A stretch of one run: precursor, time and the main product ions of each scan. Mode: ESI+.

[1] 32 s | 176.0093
86.004 [13], 95.009 [100], 99.007 [4], 104.016 [30], 116.005 [35], 125.010 [14], 136.957 [5]

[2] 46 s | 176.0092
76.998 [12], 86.003 [30], 86.991 [11], 88.002 [9], 95.009 [99], 96.002 [10], 97.006 [6], 104.015 [100], 107.001 [6], 109.000 [5], 116.007 [37], 116.996 [4], 125.010 [8], 146.005 [11]

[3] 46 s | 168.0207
86.994 [13], 90.007 [18], 91.995 [26], 100.001 [96], 100.997 [98], 102.000 [96], 102.971 [16], 102.995 [41], 108.018 [67], 109.005 [100], 110.007 [29], 111.004 [24], 120.983 [21], 138.020 [89], 138.987 [38], 152.992 [20], 155.018 [11]

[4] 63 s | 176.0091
76.999 [6], 77.987 [9], 86.004 [23], 86.990 [6], 95.010 [100], 96.001 [6], 104.013 [30], 107.001 [9], 116.006 [17], 125.009 [12], 146.008 [17]

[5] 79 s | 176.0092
72.991 [6], 77.000 [6], 81.997 [8], 85.995 [17], 87.000 [5], 88.000 [6], 95.008 [100], 95.044 [9], 95.999 [8], 99.005 [6], 104.014 [81], 105.019 [4], 107.002 [6], 116.006 [22], 118.993 [9], 119.997 [6], 125.012 [22], 146.006 [6]

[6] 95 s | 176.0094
77.992 [6], 78.996 [4], 79.022 [8], 86.002 [9], 86.993 [12], 94.903 [6], 95.009 [100], 96.001 [19], 104.014 [66], 105.010 [6], 107.003 [4], 107.990 [4], 109.025 [5], 116.006 [21], 116.995 [8], 118.950 [4], 118.994 [9], 137.005 [9], 146.009 [5]

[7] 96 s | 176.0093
86.003 [13], 95.010 [100], 96.002 [11], 104.014 [42], 116.004 [12], 125.009 [8], 146.007 [6]

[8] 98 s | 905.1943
407.053 [23], 431.054 [32], 432.053 [6], 433.066 [8], 434.047 [4], 443.057 [16], 444.053 [7], 449.066 [33], 450.069 [5], 456.967 [5], 457.073 [20], 458.066 [5], 461.068 [5], 469.064 [7], 471.055 [7], 473.066 [13], 485.063 [29], 491.069 [6], 503.073 [7], 515.072 [30], 521.083 [5], 522.092 [4], 533.086 [100], 534.092 [20], 534.734 [4], 575.092 [8], 665.130 [11], 695.124 [5]

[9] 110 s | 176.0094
86.003 [13], 86.993 [19], 87.999 [5], 95.009 [100], 95.997 [9], 97.007 [5], 104.014 [54], 107.000 [4], 109.983 [4], 116.005 [21], 125.009 [20], 137.007 [4]

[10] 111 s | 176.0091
76.998 [9], 86.002 [28], 86.994 [11], 95.009 [100], 96.008 [12], 104.013 [55], 108.994 [4], 116.006 [31], 125.011 [25]

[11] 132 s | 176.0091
77.986 [10], 86.002 [15], 86.995 [9], 87.924 [5], 87.999 [8], 95.009 [100], 96.014 [5], 104.016 [16], 116.007 [37], 116.998 [5], 125.014 [25], 146.007 [23]

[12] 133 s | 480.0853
71.050 [5], 81.038 [6], 85.027 [4], 107.088 [4], 113.024 [8], 114.032 [5], 117.024 [4], 131.033 [10], 136.049 [11], 153.012 [5], 161.061 [4], 163.038 [50], 164.044 [10], 166.031 [7], 183.026 [5], 194.054 [5], 201.061 [11], 229.051 [13], 239.050 [6], 257.053 [5], 273.049 [8], 283.149 [9], 285.038 [5], 303.006 [7], 303.050 [100], 303.995 [9], 304.053 [43], 325.089 [13]

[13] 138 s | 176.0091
86.004 [41], 86.992 [10], 95.009 [100], 96.000 [17], 104.015 [51], 105.017 [4], 116.006 [27], 117.999 [5], 118.992 [5], 125.007 [12], 146.011 [7]

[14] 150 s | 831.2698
97.030 [32], 109.070 [9], 117.034 [11], 137.058 [14], 141.056 [12], 145.029 [15], 161.062 [13], 165.055 [37], 167.034 [10], 177.054 [100], 183.064 [75], 189.091 [11], 191.067 [8], 197.062 [13], 201.054 [10], 203.037 [10], 231.069 [8], 245.079 [9], 291.085 [24], 313.111 [14], 325.106 [37], 331.116 [16], 336.056 [10], 343.116 [30], 355.118 [17], 361.116 [10], 421.136 [13], 439.130 [14]

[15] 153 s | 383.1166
79.022 [6], 145.029 [10], 147.044 [15], 157.029 [10], 159.042 [4], 173.024 [22], 174.027 [5], 175.041 [7], 185.025 [5], 201.018 [29], 202.025 [8], 203.034 [100], 204.038 [13], 227.070 [4], 269.081 [34], 287.091 [17]

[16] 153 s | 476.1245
79.021 [12], 85.028 [13], 107.084 [13], 183.103 [12], 196.086 [16], 202.027 [45], 240.987 [20], 246.020 [51], 260.051 [17], 261.011 [13], 262.072 [11], 266.013 [14], 273.040 [15], 279.038 [24], 280.015 [12], 282.047 [15], 284.051 [14], 285.032 [12], 295.018 [36], 296.023 [22], 297.999 [16], 300.069 [12], 306.067 [89], 315.077 [50], 324.078 [100], 349.109 [11], 361.060 [18], 368.153 [14]

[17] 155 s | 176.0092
86.005 [52], 86.991 [11], 95.010 [100], 95.997 [17], 104.014 [48], 105.011 [5], 109.111 [4], 113.022 [4], 116.006 [37], 125.011 [10], 126.906 [5], 146.008 [7]

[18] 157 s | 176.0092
86.004 [34], 95.009 [100], 95.998 [11], 97.008 [8], 104.014 [53], 109.984 [6], 116.006 [37], 116.998 [7], 117.997 [8], 119.010 [5], 125.009 [9]

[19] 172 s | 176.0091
79.019 [4], 86.003 [35], 86.994 [10], 95.008 [100], 95.998 [20], 104.014 [72], 116.006 [19], 125.013 [6]

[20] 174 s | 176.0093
86.003 [22], 86.994 [4], 94.988 [4], 95.008 [100], 95.998 [9], 104.014 [45], 107.994 [5], 116.007 [8], 116.996 [5], 125.010 [11], 146.006 [5]

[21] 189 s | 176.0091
78.968 [6], 86.002 [16], 86.022 [5], 86.991 [9], 87.988 [5], 95.009 [100], 95.996 [6], 97.006 [5], 104.014 [55], 108.011 [6], 113.020 [8], 116.005 [30], 117.991 [7], 125.011 [30], 146.003 [6]

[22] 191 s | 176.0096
71.906 [7], 76.999 [5], 86.003 [35], 86.120 [5], 86.994 [11], 91.868 [6], 95.008 [100], 96.008 [5], 102.950 [5], 104.014 [62], 105.008 [6], 107.988 [7], 108.982 [5], 116.006 [46], 116.993 [9], 125.011 [20], 139.844 [4], 171.006 [4]

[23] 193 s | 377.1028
105.034 [6], 106.039 [5], 115.050 [4], 117.076 [6], 119.060 [4], 131.093 [4], 135.045 [4], 139.049 [5], 147.046 [4], 161.129 [4], 167.031 [5], 179.030 [10], 181.058 [4], 183.043 [4], 187.078 [4], 194.069 [4], 200.087 [4], 215.066 [4], 239.070 [16], 240.082 [4], 243.063 [6], 249.048 [4], 255.065 [19], 257.055 [5], 267.065 [88], 268.071 [32], 283.109 [5], 377.102 [100]

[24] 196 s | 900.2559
121.065 [7], 270.046 [5], 298.044 [18], 299.052 [55], 300.053 [11], 461.120 [100], 462.124 [31]

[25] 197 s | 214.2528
85.986 [5], 86.003 [27], 86.022 [7], 86.991 [11], 87.008 [10], 95.008 [100], 95.084 [4], 96.011 [8], 104.015 [62], 114.024 [8], 116.005 [29], 117.998 [13], 125.009 [20], 137.001 [13], 137.101 [6], 145.950 [6], 146.006 [23], 146.077 [4], 171.002 [5], 214.250 [62]

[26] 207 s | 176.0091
86.004 [30], 86.993 [10], 95.009 [100], 95.998 [7], 104.013 [69], 105.012 [9], 109.986 [7], 116.005 [21], 116.997 [5], 125.012 [19], 137.002 [5], 146.008 [15]

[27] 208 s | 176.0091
86.003 [29], 95.009 [100], 96.000 [19], 103.993 [9], 104.014 [50], 116.005 [35], 117.002 [5], 125.010 [24], 146.010 [13]

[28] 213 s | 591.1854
173.019 [7], 175.036 [14], 201.019 [31], 202.027 [14], 203.034 [100], 204.038 [10], 241.050 [4], 269.082 [12], 287.093 [46], 288.098 [7], 305.101 [27], 489.137 [7], 555.132 [7], 573.179 [28], 574.175 [13], 591.190 [7]

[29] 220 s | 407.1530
83.048 [6], 175.038 [5], 211.076 [6], 213.053 [12], 214.060 [13], 229.086 [100], 230.089 [15], 247.096 [26], 329.138 [82], 330.141 [11]

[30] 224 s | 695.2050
203.030 [6], 240.020 [21], 249.023 [100], 250.025 [7], 258.029 [5], 332.028 [44], 341.031 [17], 366.057 [6]

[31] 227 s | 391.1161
96.995 [5], 161.125 [7], 190.956 [6], 224.008 [100], 225.015 [59], 226.017 [10], 242.017 [11], 296.157 [5], 311.121 [5], 317.085 [5], 391.119 [31]

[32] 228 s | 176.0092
76.998 [11], 77.989 [10], 86.003 [16], 87.992 [6], 95.008 [100], 95.090 [5], 96.001 [17], 103.998 [5], 104.014 [37], 108.054 [5], 109.979 [4], 116.004 [28], 125.010 [9], 146.008 [14]

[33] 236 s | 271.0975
74.931 [6], 91.063 [12], 96.051 [6], 105.043 [9], 131.049 [9], 147.044 [62], 148.046 [16], 159.040 [5], 166.022 [5], 174.029 [10], 179.000 [6], 188.968 [9], 202.028 [11], 203.034 [100], 204.037 [19]

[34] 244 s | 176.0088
76.997 [8], 86.002 [47], 95.009 [100], 95.999 [14], 102.950 [5], 104.013 [60], 107.988 [9], 109.979 [11], 116.006 [46], 118.948 [6], 118.993 [7], 125.011 [23], 134.975 [5], 137.001 [7], 146.009 [6]

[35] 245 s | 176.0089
76.990 [15], 86.004 [50], 86.993 [61], 94.929 [6], 95.008 [100], 95.110 [7], 95.998 [25], 97.000 [11], 104.012 [68], 109.990 [5], 116.004 [31], 125.999 [8], 146.011 [8]

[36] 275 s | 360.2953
79.020 [100], 83.086 [15], 107.085 [5], 114.093 [10], 123.119 [10], 124.036 [5], 142.159 [4], 143.138 [6], 185.174 [5], 240.265 [4], 265.255 [11], 266.260 [9], 282.278 [37], 283.283 [6], 290.891 [8]

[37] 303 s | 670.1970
116.051 [16], 128.141 [8], 172.115 [6], 205.003 [9], 219.021 [4], 236.990 [6], 464.111 [12], 465.111 [13], 466.107 [100], 467.109 [10], 468.105 [22], 670.198 [4]

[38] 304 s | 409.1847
71.990 [4], 72.080 [16], 116.008 [5], 116.052 [100], 118.071 [6], 128.143 [5], 148.026 [9], 168.862 [7], 172.115 [74], 174.225 [18], 204.087 [59], 204.151 [4], 206.078 [8]

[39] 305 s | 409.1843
72.082 [12], 86.099 [11], 88.019 [6], 89.042 [8], 101.004 [7], 116.053 [15], 128.142 [5], 148.027 [7], 170.090 [9], 172.115 [100], 173.115 [18], 204.089 [75], 288.903 [9], 295.017 [7], 330.076 [7]

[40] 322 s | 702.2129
73.046 [19], 91.058 [30], 109.068 [11], 149.045 [8], 167.055 [32], 223.065 [54], 224.064 [11], 225.042 [87], 226.047 [9], 268.982 [8], 281.051 [11], 283.036 [11], 285.010 [63], 286.008 [16], 299.063 [92], 300.063 [20], 301.068 [13], 355.071 [100], 356.071 [25], 357.064 [9], 359.029 [73], 371.101 [58], 372.107 [7], 373.079 [8], 429.089 [28], 430.096 [16], 445.118 [19], 446.124 [8]

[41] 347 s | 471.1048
108.090 [4], 109.063 [5], 116.051 [59], 117.056 [3], 128.141 [12], 151.982 [3], 172.114 [76], 173.122 [10], 179.976 [4], 189.164 [3], 204.096 [6], 267.718 [5], 278.077 [5], 297.144 [3], 395.157 [4], 471.102 [100]

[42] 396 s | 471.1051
110.880 [3], 114.041 [3], 116.052 [53], 117.053 [3], 128.143 [8], 153.985 [3], 172.113 [63], 185.044 [4], 188.972 [4], 204.087 [3], 287.038 [7], 309.056 [3], 413.851 [4], 442.146 [3], 471.099 [100]

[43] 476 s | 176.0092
86.004 [17], 95.010 [100], 96.001 [13], 104.015 [44], 107.001 [4], 116.007 [32], 125.011 [11], 146.008 [5]

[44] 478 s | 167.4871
70.961 [11], 78.012 [13], 84.959 [12], 87.019 [24], 92.999 [18], 95.949 [19], 96.025 [12], 100.001 [100], 100.091 [16], 101.005 [19], 101.998 [92], 102.870 [13], 103.000 [15], 104.020 [10], 108.018 [37], 108.958 [14], 109.008 [15], 110.008 [37], 111.003 [70], 111.990 [17], 112.012 [20], 121.991 [17], 126.968 [16], 138.018 [36], 138.994 [38], 139.996 [32], 155.925 [13], 158.942 [45]

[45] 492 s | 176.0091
86.003 [31], 86.993 [13], 95.008 [100], 96.010 [8], 104.014 [42], 116.004 [22], 117.001 [4], 125.011 [17], 139.856 [4], 146.008 [11], 155.009 [4], 156.981 [4], 169.165 [13]

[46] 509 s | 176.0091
86.004 [39], 86.994 [39], 95.009 [100], 95.112 [8], 96.000 [11], 99.007 [4], 102.956 [5], 104.014 [43], 107.003 [5], 116.005 [49], 118.996 [6], 125.013 [33], 138.005 [8], 146.008 [15], 146.997 [5]

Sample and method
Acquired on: Maxis II HD Bruker q-TOF
Preparation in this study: Pooled pure compounds per plate column, analysed by LC-ESI-MS/MS on a Maxis II HD Bruker q-TOF in positive mode with one LC method.
Sample: material: 5,7-dihydroxy-2-phenyl-2,3-dihydrochromen-4-one; run type: standard
Study: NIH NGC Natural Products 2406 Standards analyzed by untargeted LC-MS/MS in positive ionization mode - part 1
